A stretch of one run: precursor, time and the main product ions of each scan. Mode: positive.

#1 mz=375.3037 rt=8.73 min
strong (>30%): 195.1160 221.1325 235.1478 249.1656 250.1680 251.1791 375.3011
medium (5-30%): 173.1138 179.0840 197.1306 199.1462 209.1307 209.1673 212.1500 222.1364 223.1497 234.1395 366.2580

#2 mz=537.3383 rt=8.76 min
strong (>30%): 236.1264 537.3427
medium (5-30%): 185.0919 190.1276 208.1287 212.0615 213.0777 219.0982 232.1465 254.1348 297.1458 304.1708 374.1466 385.2875 407.3349 423.1926 425.2143 535.3508

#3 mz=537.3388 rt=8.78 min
strong (>30%): 188.0998 191.1094 193.1195 218.1233 236.1271 237.1106 254.1375 259.1486 272.1503 278.1397 282.2830 296.1492 321.2667 349.2033 425.2151 447.3047 477.3127 535.3267

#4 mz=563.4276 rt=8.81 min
strong (>30%): 563.4285
medium (5-30%): 236.2450 245.0455 293.2087 294.2070 324.2687 561.4550
weak (<5%): 221.1309 231.1407 296.2589 311.3192 327.1197 358.2368 429.2940 503.3396 523.3287 545.4338 560.9124

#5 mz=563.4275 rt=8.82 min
strong (>30%): 563.4293
medium (5-30%): 293.2098 546.4146 561.3765
weak (<5%): 177.0916 178.0989 182.0617 193.1536 225.0948 247.1711 285.2516 294.2120 309.1935 430.2328 433.2549 452.2560 545.4073 560.4531

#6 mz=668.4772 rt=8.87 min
strong (>30%): 227.2010 259.0000 278.0706 285.1800 289.0046 339.1602 348.9686 351.2089 369.2234 385.3127 413.3459 505.3457 563.3710 611.4533 620.4163 665.4025 666.2923 666.5483

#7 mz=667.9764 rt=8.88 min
strong (>30%): 216.1674 221.2253 233.1767 304.0578 329.1888 339.1903 389.2519 447.2903 448.2843 505.3442 506.3406 535.3752 563.3718 621.4211 665.4237
medium (5-30%): 291.1977 352.2761 354.2700

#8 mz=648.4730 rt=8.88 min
strong (>30%): 277.2250 568.4114 590.4012 595.7084 646.4307
medium (5-30%): 195.1014 213.1687 227.2050 237.1117 335.1582 351.2633 371.2701 387.2874 414.2452 417.2203 450.4002 467.1783 591.3992

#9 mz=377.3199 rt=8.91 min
strong (>30%): 377.3171
medium (5-30%): 167.0815 169.0995 173.1337 183.1135 197.1330 198.1345 209.1310 211.1454 225.1613 237.1569 239.1782 251.1746 253.1924 263.1740 270.1478 287.2621
weak (<5%): 219.2098

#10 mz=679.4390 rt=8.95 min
strong (>30%): 677.4264 679.4483
medium (5-30%): 211.0971 211.1429 265.1481 311.1388 337.1903 351.2389 411.3199 423.1953 447.2989 492.3307 505.3564 531.3190 617.3741 676.3041 676.4036 677.3244

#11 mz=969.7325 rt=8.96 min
strong (>30%): 727.5112 839.6096 841.6137 969.7245
medium (5-30%): 183.1415 186.1373 307.2000 451.3075 487.3589 509.3795 655.5074 656.5046 797.6153 798.5818 821.6104 905.5719 951.7233 967.7030

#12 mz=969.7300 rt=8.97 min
strong (>30%): 727.5189 839.6074 841.6161 842.6204 967.7065 969.7325
medium (5-30%): 282.2765 476.2972 487.3636 493.3461 517.3469 602.3869 669.4686 729.5150 746.5082 797.5879 837.5873 840.6202

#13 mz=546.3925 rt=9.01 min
strong (>30%): 179.0826 183.0634 185.0770 209.0787 360.1816 432.2339 434.2457 437.2162 543.4253 544.3550 544.4319
medium (5-30%): 226.0749 227.0954 237.0861 243.2231 323.0248 435.2538 491.3230

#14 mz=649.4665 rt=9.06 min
strong (>30%): 181.0819 223.0937 237.1099 238.1111 335.2187 456.2917 568.4147 590.3965 591.4041
medium (5-30%): 195.0977 251.1250 321.2366 337.2240 478.2761 508.3933 647.4400 647.4956 649.4619

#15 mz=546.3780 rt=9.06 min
strong (>30%): 546.3735
medium (5-30%): 192.1018 201.0722 432.2386 434.2455 435.2555 437.2152 489.3238 491.3045 543.3718 544.3570
weak (<5%): 208.0699 209.1296 221.0781 266.1232 378.1874 441.2351 533.5415

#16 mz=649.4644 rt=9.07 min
strong (>30%): 195.0979 223.0957 225.1140 237.1082 238.1124 335.2188 568.4316 590.3985 591.3992
medium (5-30%): 304.1562 326.1596 337.2412 456.3051 457.2952 569.4202 646.4227 646.5079 647.4296

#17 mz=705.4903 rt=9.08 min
strong (>30%): 184.0725 211.0562 223.1306 463.2624 475.2694 617.4015 703.4637
medium (5-30%): 207.0932 239.1220 295.1451 351.1755 362.1676 407.2395 433.2592 459.2762 464.2644 575.3532 618.4091

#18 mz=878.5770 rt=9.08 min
strong (>30%): 415.1774 471.2383 527.2985 563.2272 581.2380 583.3646
medium (5-30%): 416.1814 472.2527 528.3002 619.2830 637.2926 675.3446 731.4099 732.4218 776.4964 818.5060 875.5596 878.5888

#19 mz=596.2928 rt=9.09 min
strong (>30%): 596.2933
medium (5-30%): 199.1367 233.1847 239.1253 259.2121 267.1245 271.2119 295.1415 301.1468 319.2289 340.3640 400.9929 404.6901 487.2708 497.2661 580.4425 593.2732 593.3907

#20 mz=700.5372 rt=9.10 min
strong (>30%): 184.0746 186.0153 211.1364 212.1120 264.9663 305.0851 328.1883 337.2764 345.2746 447.2886 504.2708 505.3413 510.4040 561.4980 575.5154 616.5223 622.4182 669.5051

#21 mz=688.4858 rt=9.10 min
strong (>30%): 233.1731 375.2508 447.2887 505.3403 561.4743 563.3773 671.4960 679.4560 685.4543 686.4562
medium (5-30%): 204.0736 215.1691 245.1628 331.2072 389.2471 521.3957 558.3464 632.4415

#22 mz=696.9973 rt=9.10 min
strong (>30%): 171.1364 250.1625 331.2121 337.2702 389.2645 438.6563 439.3608 488.3293 505.3338 575.4958 615.4951 621.4147 623.4118 661.4393 693.4441 694.4483 694.5599 695.4502

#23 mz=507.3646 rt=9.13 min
strong (>30%): 507.3688
medium (5-30%): 187.1185 197.0674 201.0479 239.9693 247.0422 249.1117 275.2781 287.2408 298.1197 303.2500 364.3182 389.3022 446.0630 486.3109 505.3409 505.3929 505.4279

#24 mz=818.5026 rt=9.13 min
strong (>30%): 818.5035
medium (5-30%): 184.0716 246.1491 275.2000 332.1901 757.4956 758.4860 815.9973 816.5322
weak (<5%): 286.1849 342.1389 373.1581 382.1931 453.2801 472.2437 474.2687 577.5448 755.1778

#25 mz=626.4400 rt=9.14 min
strong (>30%): 201.0895 219.1052 219.1749 234.1506 275.1619 280.1576 285.0065 299.0618 355.0692 357.0699
medium (5-30%): 225.0641 286.0120 308.1487 322.1735 359.0267 463.2983 623.0325 626.4409

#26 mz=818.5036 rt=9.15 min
strong (>30%): 758.4815 818.5010
medium (5-30%): 184.0735 279.2461 316.1225 329.2476 332.1838 351.2005 392.2043 440.2623 520.3699 521.3832 685.5016 757.5056 782.5557 815.9907 816.4874 816.5840

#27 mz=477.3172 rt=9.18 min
strong (>30%): 365.1914 477.3191
medium (5-30%): 175.0711 184.8862 187.1494 206.0830 207.1714 231.1165 266.1789 279.0783 305.1743 320.1742 400.3622 415.2804 415.3438 417.2855 461.3307 475.3782

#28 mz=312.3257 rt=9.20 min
strong (>30%): 312.3231
medium (5-30%): 186.1875 200.2034 228.2431
weak (<5%): 184.1388 227.1538 230.1644 236.1435 256.2074 268.2957 272.9680 284.2926 294.0639 310.3067

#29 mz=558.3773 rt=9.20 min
strong (>30%): 236.1266 334.1267 446.2502 448.2665 558.3727
medium (5-30%): 197.0797 207.1022 274.1044 277.1406 290.1357 305.1744 386.2329 388.2419 447.2441 481.3938 498.3736 500.3672 501.3686

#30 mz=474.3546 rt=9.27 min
strong (>30%): 362.2293 474.3539
medium (5-30%): 250.1046 363.2285
weak (<5%): 172.0267 179.0349 191.1761 232.0965 251.1001 253.2567 292.1629 293.2144 333.2700 355.1314 363.2952 386.3515 396.2589 428.4213

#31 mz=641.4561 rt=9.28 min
strong (>30%): 477.3182 478.3162
medium (5-30%): 205.1703 216.1408 242.1189 252.1605 269.1596 271.1771 280.1577 289.1939 293.1704 298.1644 317.1829 335.1931 425.2859 529.3161 639.4315 641.4541

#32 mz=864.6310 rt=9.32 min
strong (>30%): 474.3549 475.3599
medium (5-30%): 413.2678 472.3402 476.3601
weak (<5%): 362.2229 414.2660 477.3544

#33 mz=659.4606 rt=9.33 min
strong (>30%): 465.3307 577.4538 599.4372 600.4453 659.4554
medium (5-30%): 228.1308 251.2364 269.1375 353.2084 354.2165 367.2126 381.2832 487.3118 547.3427 578.4460 601.4448 657.4182 657.5338

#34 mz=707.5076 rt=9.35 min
strong (>30%): 319.2281 335.1472 405.2239 406.2401 423.2383 435.2337 559.3616 577.3637 578.3670
medium (5-30%): 178.0884 184.0779 207.0986 211.0534 397.0916 536.3627 689.4960 704.5395 705.4515

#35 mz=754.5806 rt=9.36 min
strong (>30%): 184.0712 257.2250 274.2547 275.2405 292.2715 365.1365 556.5093
medium (5-30%): 245.2240 276.2348 290.2442 413.2666 536.2822 558.5137 574.5187 583.4134 751.4496 751.5015 752.4525

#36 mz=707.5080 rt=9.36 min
strong (>30%): 322.1374 335.1447 413.2639 423.2380 435.2414 435.2679 447.2395 504.3658 519.3704 559.3633 577.3630 578.3719 689.4933 705.4500
medium (5-30%): 207.1001 242.1957 319.2208 563.4918

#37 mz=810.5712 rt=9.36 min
strong (>30%): 666.4208 667.4207
medium (5-30%): 207.0974 286.1108 348.2845 360.2057 413.2719 448.2142 531.4009 600.5099 626.3841 643.3503 645.4352 668.4237 668.4655 778.5378 792.5638 794.5582

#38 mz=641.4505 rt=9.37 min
strong (>30%): 477.3184 478.3154
medium (5-30%): 207.1141 207.1405 227.1329 235.1327 238.1098 251.1272 263.1198 281.1337 299.1437 317.1887 335.2076 388.2603 469.3064 479.3170 579.3580 641.4540

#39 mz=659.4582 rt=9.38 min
strong (>30%): 577.4567 598.4110 599.4353 600.4243 657.4368 659.4554
medium (5-30%): 213.1112 217.1222 238.1175 261.1281 268.0898 292.1472 353.2056 385.2306 491.1078 578.4596 656.4620 657.3586

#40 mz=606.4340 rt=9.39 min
strong (>30%): 217.1214 258.1499 276.1591 322.1651 336.1774 434.2855 606.4341
medium (5-30%): 190.1223 218.1203 235.1311 277.1624 304.1503 323.1661 337.1792 364.1807 382.1870 424.3539 494.3118

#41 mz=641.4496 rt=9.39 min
strong (>30%): 317.1873 477.3199
medium (5-30%): 205.1679 235.1357 245.1233 263.1259 281.1395 282.2122 293.1724 316.1823 335.1985 383.2588 385.2201 388.2433 475.3334 478.3165 527.3483 641.4465

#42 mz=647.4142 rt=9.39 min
strong (>30%): 475.2639 645.4473 647.4197
medium (5-30%): 224.2044 235.1288 251.0944 263.1303 264.1313 281.1296 286.0926 306.1317 321.2399 360.2186 425.1674 441.3452 535.2928 538.3314 589.4034

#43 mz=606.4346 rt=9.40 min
strong (>30%): 217.1242 258.1484 276.1582 277.1613 322.1647 336.1790 364.1755 434.2913 606.4346
medium (5-30%): 219.1326 230.1558 235.1325 304.1571 323.1685 337.1855 382.1870 435.2909 494.3097

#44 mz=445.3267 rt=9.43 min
strong (>30%): 445.3271
medium (5-30%): 177.1263 229.1594 236.9852 243.1748 262.1396 309.1880 345.3554 383.3262 384.3224 399.2417 399.3221 409.3411 425.3057 442.4270 443.1222 443.2993 443.3405

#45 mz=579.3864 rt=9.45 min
strong (>30%): 579.3870
medium (5-30%): 261.2270 279.2286 382.2739 467.2537 468.2662 577.3701
weak (<5%): 196.1372 269.1181 274.9919 293.1664 295.1206 312.2280 334.0298 445.3284 465.2466 522.3256 576.5301

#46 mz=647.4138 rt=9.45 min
strong (>30%): 647.4108
medium (5-30%): 184.0021 189.1284 234.8613 235.1353 241.0455 252.0900 261.2310 281.1364 288.1152 367.2411 383.2909 475.2703 533.2728 535.2977 587.3846 587.5612 645.4660

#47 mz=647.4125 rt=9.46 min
strong (>30%): 647.4104
medium (5-30%): 215.1283 235.1338 239.1240 281.1342 299.1509 365.2375 382.2219 426.2101 475.2648 475.3488 477.2804 535.2867 538.3267 587.3911 588.3981 645.4180 645.4686

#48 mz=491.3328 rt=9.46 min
strong (>30%): 379.2080 491.3362
medium (5-30%): 265.0624 267.0787 322.1244 325.7814 331.2978 361.2410 363.1684 377.1873 380.2175 381.3098 430.2086 450.0752 488.3795 489.2393 489.3001 489.4148

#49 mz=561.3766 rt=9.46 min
strong (>30%): 282.2794 449.2530 558.4417 561.3749
medium (5-30%): 209.1151 214.1681 224.0567 237.1162 248.1684 255.1257 261.1771 281.3000 303.1751 388.2406 413.3516 450.2386 501.3929 559.4873

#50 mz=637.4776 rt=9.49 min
strong (>30%): 269.1523 363.2644 381.2733 382.2764 423.2889 441.2941 465.3312 553.4161
medium (5-30%): 177.0551 223.1395 251.1400 252.1225 311.1560 353.2117 364.2650 466.3311 577.4536 637.4753

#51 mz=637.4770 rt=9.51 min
strong (>30%): 223.1444 269.1496 311.1602 353.2083 381.2740 423.2857 441.2991 465.3300
medium (5-30%): 251.1449 270.1494 335.1960 335.2627 363.2631 364.2674 382.2760 525.3588 553.4296 637.4771

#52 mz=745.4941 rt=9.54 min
strong (>30%): 685.4688 745.4938
medium (5-30%): 221.0426 241.0737 271.1745 379.2212 380.2219 491.3400 531.3627 551.3723 603.5431 625.4584 633.3621 663.4780 664.4955 665.5020 686.4824 687.5138

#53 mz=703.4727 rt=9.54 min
strong (>30%): 703.4714
medium (5-30%): 184.0730 211.0921 265.2503 421.2185 423.2805 493.3871 515.3633 531.3661 701.4488
weak (<5%): 227.1216 231.0973 260.0936 276.1305 532.3671 532.3967 546.3397 616.6013

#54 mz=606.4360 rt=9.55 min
strong (>30%): 276.1587 322.1651
medium (5-30%): 235.1352 277.1626 304.1516 305.1548 323.1681 434.2894 435.2951 546.4131 606.4370
weak (<5%): 216.1415 217.1208 258.1506 280.1518 388.2862 389.2819 547.4215

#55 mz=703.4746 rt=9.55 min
strong (>30%): 703.4725
medium (5-30%): 339.2991 515.3680 516.3705 531.3575 533.4185 621.3533 701.4645
weak (<5%): 211.0990 227.2270 229.1488 300.0636 340.2892 355.0685 362.1977 371.2367 429.0958 433.2930

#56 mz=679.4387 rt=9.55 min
strong (>30%): 239.0908 677.4244 679.4415
medium (5-30%): 193.0863 203.0671 221.0837 236.1357 257.0981 258.1871 264.1564 313.1584 380.1704 398.2518 493.3883 507.2878 510.3766 617.3906 619.4117

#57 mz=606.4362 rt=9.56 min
strong (>30%): 276.1597 304.1534 322.1649
medium (5-30%): 217.1253 258.1511 277.1611 323.1684 388.2798 434.2888 435.2922 546.4148 606.4294
weak (<5%): 216.0637 280.1595 305.1587 324.1783 416.2773 547.4247

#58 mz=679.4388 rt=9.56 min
strong (>30%): 239.0898 679.4403
medium (5-30%): 193.0886 209.1013 221.0860 237.0784 240.0911 255.0876 257.1012 311.1533 313.1656 399.2352 467.3703 507.2963 567.3089 617.4122 619.4304 677.4321

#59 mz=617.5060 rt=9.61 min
strong (>30%): 615.4592
medium (5-30%): 177.0927 195.0998 208.0662 217.1229 263.2347 311.1412 317.2146 319.2241 321.2406 333.2019 335.2234 336.0156 337.2358 338.2459 373.2113 405.2685 614.5895

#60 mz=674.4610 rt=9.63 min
strong (>30%): 294.1352 335.2168 391.2807 421.2517 671.4840 672.4918 674.4635
medium (5-30%): 239.0906 248.1259 269.1663 284.1505 312.1458 313.2719 336.2218 361.2351 375.2445 562.3363 617.5121

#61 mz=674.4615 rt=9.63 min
strong (>30%): 294.1320 335.2183 391.2789 421.2570 671.4831 672.4883 674.4597
medium (5-30%): 237.0774 239.0895 248.1287 250.1460 293.1733 312.1345 319.2203 392.2803 422.2585 477.3198 478.3281

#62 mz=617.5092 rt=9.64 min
strong (>30%): 286.1794 313.2704 321.2403 335.2203 345.2172 615.4562 617.5032
medium (5-30%): 265.1734 277.1380 309.2374 310.2459 317.2133 336.2184 337.2358 373.2093 383.2658 455.3759 545.3698

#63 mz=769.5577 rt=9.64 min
strong (>30%): 332.1518 334.1654 352.1724
medium (5-30%): 199.1804 270.1429 289.1695 290.1603 295.1138 306.1710 307.1511 316.1522 335.1625 349.2391 362.2318 409.2422 714.4790 723.4855 767.5134

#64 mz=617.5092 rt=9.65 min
strong (>30%): 177.0883 337.2331 615.4659 617.5093
medium (5-30%): 178.0925 193.1221 265.1750 286.1770 304.1929 309.2013 313.2724 318.2171 321.2401 335.2211 338.2437 340.2947 345.2187 369.2530

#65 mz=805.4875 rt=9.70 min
strong (>30%): 415.1774 471.2395 527.2999 563.2254
medium (5-30%): 219.1815 263.2374 311.1083 416.1776 417.1772 472.2412 528.3051 583.3770 619.2942 652.4517 675.3600 731.4225 732.4116 802.5428

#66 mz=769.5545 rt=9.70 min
strong (>30%): 334.1664 352.1763
medium (5-30%): 242.1562 260.1641 270.1431 288.1594 290.1687 306.1683 316.1524 332.1425 335.1648 353.1801 394.2010 408.2304 409.2385 712.4846 751.5872 769.5448

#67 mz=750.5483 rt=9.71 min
strong (>30%): 750.5467
medium (5-30%): 334.1633 352.1777 747.5724 748.5794
weak (<5%): 288.1577 306.1707 351.2055 353.1933 358.1687 387.0360 471.2355 471.4282 497.3515 527.2976 563.2277 635.4405 748.4902

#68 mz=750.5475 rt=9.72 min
strong (>30%): 750.5493
medium (5-30%): 288.1556 334.1614 672.5280 747.5704 748.5788
weak (<5%): 183.1160 184.0664 316.1531 352.1760 353.2857 361.2095 389.2044 469.3274 471.2298 577.5087 635.4467 747.4910

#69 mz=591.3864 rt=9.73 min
strong (>30%): 211.0593 479.2587 531.3613 532.3655 588.5503 591.3914
medium (5-30%): 199.0719 199.1691 213.0746 238.0720 307.1087 311.3153 419.2369 442.2150 461.3192 475.2979 589.5193 589.5520

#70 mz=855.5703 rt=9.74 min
strong (>30%): 855.5651
medium (5-30%): 223.0582 229.1471 337.2815 355.0741 356.0694 373.0834 378.1901 379.2085 388.2250 403.3555 416.2347 417.2302 421.2504 441.2452 516.3314 713.4760 792.5706

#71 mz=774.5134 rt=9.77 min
strong (>30%): 774.5120
medium (5-30%): 276.2681 277.2779 314.1264 332.1487 334.1782 335.1666 352.1732 359.3102 477.3381 618.5228 662.3774 712.4739 713.4827 714.4922 771.5298 772.4900 772.5432

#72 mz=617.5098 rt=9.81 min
strong (>30%): 337.2305 615.4590 617.5046
medium (5-30%): 187.0845 235.1331 249.1476 263.2365 303.2251 327.2255 336.1591 336.2209 349.2299 375.2545 403.2798 411.3446 436.3170 448.9868 518.4882

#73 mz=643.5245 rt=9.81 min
strong (>30%): 643.5308
medium (5-30%): 192.1426 247.1262 264.1257 265.1340 268.2609 282.1316 297.2089 307.1756 307.2212 315.2061 320.2256 406.2723 431.2790 463.3349 558.3925 605.5366 641.4711

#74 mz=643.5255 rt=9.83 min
strong (>30%): 643.5245
medium (5-30%): 177.0554 222.1363 251.0443 253.0337 254.1500 311.2567 335.2597 341.2835 383.9084 386.2576 416.0682 461.3297 500.4420 507.4070 517.3701 641.4697 641.4997

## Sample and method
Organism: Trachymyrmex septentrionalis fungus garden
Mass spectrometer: maXis
This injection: method: C18 reversed phase, ESI, maXis Q-TOF; extract: dichloromethane/methanol; material: fungus garden
Project: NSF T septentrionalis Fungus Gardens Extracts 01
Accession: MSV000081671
